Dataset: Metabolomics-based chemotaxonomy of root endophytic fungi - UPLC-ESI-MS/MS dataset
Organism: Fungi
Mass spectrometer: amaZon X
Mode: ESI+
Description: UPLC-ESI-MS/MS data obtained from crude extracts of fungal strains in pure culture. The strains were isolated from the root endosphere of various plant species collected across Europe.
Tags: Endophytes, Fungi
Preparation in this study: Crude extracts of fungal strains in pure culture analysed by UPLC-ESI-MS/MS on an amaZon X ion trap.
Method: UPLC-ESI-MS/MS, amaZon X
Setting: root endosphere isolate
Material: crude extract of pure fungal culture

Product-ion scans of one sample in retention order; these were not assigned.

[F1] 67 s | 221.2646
111.135 100, 192.981 72, 149.074 64, 189.928 63, 185.053 63, 179.061 62, 110.867 48, 203.026 42, 194.022 39, 191.022 38, 150.959 36, 161.114 30, 135.053 22, 147.144 21, 107.143 21, 122.021 17, 158.021 16, 203.184 14, 152.989 11, 199.959 11, 163.053 11, 151.193 8, 123.021 8, 196.896 8, 187.083 8

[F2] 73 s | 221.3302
111.083 100, 193.059 51, 203.008 42, 185.117 41, 175.022 28, 178.053 24, 154.990 19, 191.834 18, 196.928 17, 112.053 17, 162.992 16, 177.053 13, 191.008 13, 179.110 10, 136.110 10, 122.053 8, 129.053 5, 199.990 4, 203.857 4

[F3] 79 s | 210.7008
191.067 100, 177.073 30, 192.048 21, 167.156 20, 129.128 19, 181.044 18, 193.107 17, 150.171 12, 101.053 11, 111.121 10, 131.147 9, 165.147 6, 105.115 6, 155.958 4, 179.052 4

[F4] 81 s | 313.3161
267.180 100, 296.160 87, 294.997 68, 257.233 54, 293.974 54, 109.042 34, 239.222 30, 277.172 30, 144.041 27, 284.244 27, 254.088 26, 213.968 25, 297.163 25, 175.142 24, 121.147 21, 139.147 21, 221.184 20, 204.996 20, 136.046 19, 151.070 19, 237.910 18, 302.959 18, 160.959 17, 225.167 16, 197.089 16, 211.035 14, 283.912 14, 172.085 13, 228.104 13, 212.991 13, 200.025 12, 296.803 12, 192.022 11, 259.210 11, 117.117 11, 212.180 11

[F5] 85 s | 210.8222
193.152 100, 191.042 90, 166.209 46, 183.066 37, 170.167 32, 122.116 31, 177.090 28, 149.928 28, 191.194 27, 180.084 26, 163.054 26, 171.111 20, 137.146 16, 166.812 15, 139.039 13, 129.143 13, 180.976 13, 138.113 12, 174.927 10, 166.973 9, 151.114 9, 105.084 7, 165.013 6

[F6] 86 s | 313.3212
295.149 100, 267.112 38, 257.143 37, 228.108 33, 227.162 29, 239.114 25, 137.076 24, 291.928 23, 296.047 23, 213.071 20, 221.247 18, 177.006 17, 223.053 17, 239.286 16, 272.040 15, 161.140 15, 255.906 15, 191.012 15, 209.084 14, 254.074 14, 288.803 13, 265.133 13, 297.115 13, 296.269 13, 290.866 12, 225.178 12, 297.990 11, 267.270 11, 277.142 11, 302.868 10, 221.077 9, 156.116 9, 241.959 9, 214.241 9, 163.116 9, 184.991 8

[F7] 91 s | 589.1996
460.982 100, 462.036 44, 334.030 22, 335.173 22, 332.180 17, 336.038 16, 543.872 16, 541.937 16, 570.085 16, 403.851 16, 429.825 16, 553.036 15, 404.939 15, 528.005 14, 572.982 13, 430.033 13, 558.111 12, 444.030 12, 373.837 10, 526.128 10, 570.959 10, 565.272 9, 526.956 9, 556.649 9, 363.868 9, 436.022 9, 571.251 9, 527.299 8, 402.949 8, 582.103 8, 531.184 8, 327.690 8, 362.968 8, 555.840 8, 507.741 8, 542.083 8

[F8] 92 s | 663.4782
607.273 100, 551.239 53, 608.282 38, 552.218 24, 495.258 16, 618.253 9, 552.389 9, 617.927 8, 553.293 7, 544.024 7, 600.025 7, 645.957 6, 484.553 6, 645.651 5, 332.137 5, 644.917 5, 602.105 5, 654.147 5, 616.995 5, 334.076 5, 650.057 5, 551.803 4, 641.368 4, 636.428 4, 609.145 4

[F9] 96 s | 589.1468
460.987 100, 334.191 35, 461.993 34, 403.936 31, 429.988 27, 525.979 22, 544.078 18, 542.874 18, 548.145 18, 462.986 17, 542.000 17, 527.000 17, 569.874 17, 553.176 17, 570.877 17, 355.054 16, 406.336 16, 522.553 16, 573.057 15, 565.386 14, 332.075 14, 567.401 14, 333.122 14, 543.802 14, 528.863 14, 373.868 14, 402.930 13, 554.006 12, 404.219 12, 335.104 12, 570.179 12, 430.922 12, 557.952 12, 499.836 12, 252.303 12, 427.836 11

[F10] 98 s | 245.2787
217.206 100, 120.077 94, 225.997 63, 216.084 36, 186.886 35, 199.085 33, 200.053 31, 161.153 31, 227.120 28, 208.053 28, 226.800 27, 202.967 26, 211.085 25, 221.861 23, 228.053 23, 175.927 23, 171.959 20, 222.866 19, 216.840 18, 171.023 17, 241.231 16, 167.178 14, 223.158 12, 182.990 12, 218.176 12, 175.019 11, 226.188 11, 189.019 10, 156.022 9, 102.083 9, 201.019 7

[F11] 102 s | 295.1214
253.159 100, 239.117 93, 277.073 76, 278.200 74, 153.082 64, 211.123 58, 254.099 48, 246.085 46, 272.849 35, 275.147 33, 225.027 32, 279.174 31, 292.991 27, 259.082 25, 208.990 25, 245.155 25, 276.077 24, 223.160 24, 277.835 23, 282.772 22, 252.209 21, 131.171 21, 244.085 20, 231.240 20, 185.021 20, 261.115 19, 202.929 19, 250.118 19, 270.894 19, 169.138 19, 213.178 18, 240.085 18, 198.991 17, 105.010 16, 237.201 16, 238.022 15

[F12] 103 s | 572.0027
554.160 100, 334.103 90, 274.986 90, 526.107 53, 526.910 50, 556.230 48, 335.142 45, 498.204 42, 555.135 39, 515.062 38, 487.209 35, 497.166 33, 534.972 32, 554.811 28, 480.757 28, 513.037 28, 558.960 26, 333.016 26, 525.064 26, 493.991 25, 524.878 24, 562.304 24, 290.018 23, 451.428 23, 398.117 23, 528.151 22, 481.741 22, 446.680 21, 552.712 21, 363.060 21, 550.324 21, 336.135 20, 540.678 20, 468.459 19, 331.099 19, 517.502 18
